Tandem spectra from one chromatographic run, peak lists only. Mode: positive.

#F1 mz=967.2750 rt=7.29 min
VERY STRONG [above 50% of base peak]: 355.068; 371.101; 429.091
STRONG [15-50%]: 117.082; 167.054; 223.062; 233.174; 239.092; 297.081; 299.059; 356.072; 357.067; 359.025; 372.104; 373.095; 430.096; 445.117; 446.124; 503.105; 889.236
MEDIUM [4-15%]: 175.135; 447.116

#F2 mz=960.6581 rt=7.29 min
VERY STRONG [above 50% of base peak]: 960.659
STRONG [15-50%]: 958.187; 958.695
MEDIUM [4-15%]: 175.130; 186.119; 215.149; 273.211; 371.101; 445.121; 475.278; 563.412; 679.457; 737.500; 853.586; 957.184; 957.521; 958.273
WEAK [below 4%]: 239.086; 328.761; 359.034; 830.112; 911.618

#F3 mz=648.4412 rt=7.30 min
VERY STRONG [above 50% of base peak]: 648.444
STRONG [15-50%]: 117.089; 233.174; 291.215; 337.109
MEDIUM [4-15%]: 81.026; 87.038; 115.068; 137.102; 157.100; 166.123; 175.130; 232.796; 273.193; 305.877; 329.208; 349.252; 409.266; 540.057; 634.105; 645.590; 646.442

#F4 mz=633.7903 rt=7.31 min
VERY STRONG [above 50% of base peak]: 108.082; 117.087; 215.143
STRONG [15-50%]: 99.075; 115.070; 157.102; 157.119; 166.125; 175.129; 195.144; 195.803; 224.168; 233.176; 244.166; 272.178
MEDIUM [4-15%]: 118.090; 137.102; 223.058; 273.198; 291.216; 447.302; 563.377

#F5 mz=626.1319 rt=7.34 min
VERY STRONG [above 50% of base peak]: 623.033
MEDIUM [4-15%]: 87.037; 99.076; 108.081; 115.071; 117.085; 137.103; 175.128; 204.152; 233.175; 247.933; 540.005; 541.002; 622.031; 624.033
WEAK [below 4%]: 223.067; 274.931; 287.951; 413.974

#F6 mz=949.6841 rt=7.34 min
VERY STRONG [above 50% of base peak]: 117.089; 175.130; 302.207; 331.226; 505.345; 621.420; 737.507
STRONG [15-50%]: 101.091; 157.121; 159.135; 215.142; 233.172; 244.168; 273.185; 282.192; 302.707; 331.732; 389.267; 418.293; 447.292; 679.465; 853.585

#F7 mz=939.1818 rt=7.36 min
VERY STRONG [above 50% of base peak]: 117.087; 175.131; 233.175
STRONG [15-50%]: 87.038; 99.074; 101.091; 108.082; 115.071; 133.082; 137.103; 157.117; 159.135; 204.154; 234.174; 253.188; 262.192; 291.219; 349.264; 367.267; 407.299
MEDIUM [4-15%]: 320.233; 774.574

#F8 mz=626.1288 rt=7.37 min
VERY STRONG [above 50% of base peak]: 623.033
STRONG [15-50%]: 117.087; 175.131; 622.028; 624.034
MEDIUM [4-15%]: 99.075; 108.081; 115.070; 137.103; 157.120; 166.127; 233.174; 245.936; 291.216; 425.311; 540.005; 541.010
WEAK [below 4%]: 101.091; 247.932; 269.935; 331.954

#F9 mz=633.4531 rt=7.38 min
VERY STRONG [above 50% of base peak]: 108.080; 117.087; 175.129; 447.291
STRONG [15-50%]: 81.024; 87.036; 101.092; 115.070; 137.103; 157.120; 186.123; 195.148; 195.802; 233.174; 235.150; 244.166; 259.843; 273.191; 389.253; 505.339; 563.365; 621.421

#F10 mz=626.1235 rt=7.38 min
VERY STRONG [above 50% of base peak]: 623.032
STRONG [15-50%]: 117.086; 624.031
MEDIUM [4-15%]: 87.040; 99.076; 108.081; 137.105; 157.120; 175.131; 233.175; 247.933; 287.951; 541.010; 559.022; 622.032
WEAK [below 4%]: 166.124; 204.156; 349.257; 415.968; 455.995

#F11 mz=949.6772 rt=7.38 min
VERY STRONG [above 50% of base peak]: 117.088; 215.145; 273.188; 302.210; 331.232; 447.297; 505.335; 563.384; 737.504; 795.544
STRONG [15-50%]: 101.088; 157.119; 159.135; 175.133; 186.122; 233.172; 360.754; 389.255; 418.794; 621.422; 679.465; 853.577

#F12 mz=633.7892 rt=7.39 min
VERY STRONG [above 50% of base peak]: 108.080; 117.086; 166.126; 175.132; 244.162; 447.292
STRONG [15-50%]: 81.025; 87.038; 99.075; 101.091; 137.103; 157.118; 186.121; 195.146; 195.802; 215.150; 233.174; 234.837; 273.184; 389.247; 563.379; 621.424

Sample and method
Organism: Homo sapiens
Acquired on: maXis
Run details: clinical group: healthy; material: skin
Study: DrugMetabolism
Repository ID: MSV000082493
